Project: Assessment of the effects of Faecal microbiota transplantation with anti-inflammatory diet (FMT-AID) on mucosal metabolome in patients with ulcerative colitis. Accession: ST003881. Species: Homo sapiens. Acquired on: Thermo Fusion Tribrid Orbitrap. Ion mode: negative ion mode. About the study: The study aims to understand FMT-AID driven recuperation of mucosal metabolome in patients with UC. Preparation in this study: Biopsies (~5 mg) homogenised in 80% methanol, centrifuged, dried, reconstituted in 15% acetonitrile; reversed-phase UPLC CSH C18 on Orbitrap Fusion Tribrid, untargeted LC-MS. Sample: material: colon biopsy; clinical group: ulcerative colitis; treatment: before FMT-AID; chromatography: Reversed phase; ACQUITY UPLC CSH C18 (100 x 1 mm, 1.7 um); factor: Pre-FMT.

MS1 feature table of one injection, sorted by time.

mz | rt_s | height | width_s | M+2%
399.2031 | 559 | 1.1e5 | 7 | -
187.1340 | 559 | 1.1e5 | 7 | -
437.2163 | 559 | 5.4e4 | 7 | -
415.2345 | 559 | 4.7e4 | 7 | -
355.2495 | 559 | 3.0e4 | 7 | -
412.1984 | 559 | 2.9e4 | 10 | -
405.2057 | 559 | 2.8e4 | 14 | -
345.2288 | 559 | 1.9e4 | 31 | -
203.1289 | 559 | 1.9e4 | 19 | -
449.1281 | 559 | 1.8e4 | 9 | -
403.1901 | 559 | 1.8e4 | 19 | -
393.2290 | 560 | 7.0e4 | 23 | -
136.8916 | 560 | 6.7e4 | 63 | -
304.2134 | 560 | 6.1e4 | 7 | -
411.2397 | 560 | 4.1e4 | 12 | -
309.1750 | 560 | 3.0e4 | 19 | -
399.2395 | 560 | 2.7e4 | 12 | -
115.9229 | 560 | 2.7e4 | 19 | -
279.1241 | 560 | 2.7e4 | 10 | -
432.2248 | 560 | 2.7e4 | 7 | -
430.2091 | 560 | 2.7e4 | 7 | -
155.8656 | 560 | 2.1e4 | 38 | -
208.9216 | 560 | 2.0e4 | 68 | -
309.1020 | 560 | 1.7e4 | 72 | -
325.1485 | 560 | 1.6e4 | 21 | -
677.1646 | 560 | 1.6e4 | 14 | -
188.0353 | 560 | 1.5e4 | 7 | -
658.1741 | 562 | 1.9e5 | 9 | -
383.2447 | 562 | 1.6e5 | 16 | -
682.1513 | 562 | 1.3e5 | 9 | -
632.1743 | 562 | 1.2e5 | 9 | -
650.1406 | 562 | 1.1e5 | 9 | -
73.3521 | 562 | 1.0e5 | 9 | -
728.1572 | 562 | 8.0e4 | 9 | -
73.3528 | 562 | 4.2e4 | 9 | -
409.2240 | 562 | 3.6e4 | 7 | -
153.8685 | 562 | 3.4e4 | 12 | -
652.1367 | 562 | 3.2e4 | 7 | -
392.2298 | 562 | 2.7e4 | 10 | -
177.0921 | 564 | 6.9e4 | 9 | -
837.3951 | 564 | 6.2e4 | 5 | -
189.1285 | 564 | 5.0e4 | 7 | -
209.0821 | 564 | 3.9e4 | 7 | -
449.1502 | 564 | 3.1e4 | 12 | -
365.2104 | 564 | 1.8e4 | 7 | -
396.1468 | 564 | 1.5e4 | 17 | -
319.0320 | 564 | 1.3e4 | 9 | -
207.0665 | 564 | 1.3e4 | 7 | -
173.1183 | 565 | 2.1e5 | 9 | -
233.1185 | 565 | 1.3e5 | 9 | -
335.2235 | 565 | 5.9e4 | 9 | -
357.0623 | 565 | 5.5e4 | 21 | -
416.2300 | 565 | 5.4e4 | 9 | -
389.2108 | 565 | 4.9e4 | 9 | -
464.1842 | 565 | 3.9e4 | 7 | -
453.1598 | 565 | 3.7e4 | 9 | -
327.2185 | 565 | 3.3e4 | 56 | -
397.2211 | 565 | 2.9e4 | 14 | -
394.2971 | 567 | 9.9e4 | 7 | -
421.2226 | 567 | 6.5e4 | 9 | -
239.0599 | 567 | 5.8e4 | 17 | -
267.1606 | 567 | 4.9e4 | 37 | -
293.1800 | 567 | 4.4e4 | 26 | -
238.0723 | 567 | 3.4e4 | 12 | -
115.9230 | 567 | 2.9e4 | 18 | -
195.1027 | 567 | 1.9e4 | 12 | -
311.1800 | 567 | 1.7e4 | 16 | -
394.2321 | 567 | 1.6e4 | 12 | -
227.0483 | 569 | 1.5e5 | 5 | -
330.1750 | 569 | 9.5e4 | 9 | -
374.2311 | 569 | 5.9e4 | 7 | -
267.1144 | 569 | 5.0e4 | 7 | -
488.2386 | 569 | 3.8e4 | 16 | -
307.1553 | 569 | 2.8e4 | 23 | -
640.4020 | 569 | 2.7e4 | 9 | -
459.2624 | 569 | 2.7e4 | 14 | -
132.9483 | 569 | 1.5e4 | 7 | -
672.4069 | 571 | 2.5e5 | 9 | -
492.1818 | 571 | 2.5e5 | 9 | -
258.9163 | 571 | 1.5e5 | 17 | -
464.2773 | 571 | 1.4e5 | 7 | -
102.9488 | 571 | 1.2e5 | 17 | -
795.5049 | 571 | 1.1e5 | 7 | -
105.0626 | 571 | 8.9e4 | 7 | -
700.4385 | 571 | 8.7e4 | 9 | -
326.9040 | 571 | 7.8e4 | 17 | -
146.9233 | 571 | 6.1e4 | 143 | -
322.8801 | 571 | 5.3e4 | 18 | -
472.2230 | 571 | 5.2e4 | 7 | -
103.9202 | 571 | 5.0e4 | 16 | -
812.4952 | 571 | 4.9e4 | 7 | -
105.0638 | 571 | 4.1e4 | 7 | -
267.0740 | 571 | 4.1e4 | 12 | -
509.3006 | 571 | 3.6e4 | 9 | -
308.8646 | 571 | 3.3e4 | 14 | -
273.1713 | 571 | 2.9e4 | 12 | -
462.2633 | 571 | 2.7e4 | 7 | -
504.3087 | 571 | 2.3e4 | 7 | -
375.2185 | 571 | 2.1e4 | 10 | -
104.9280 | 571 | 2.1e4 | 12 | -
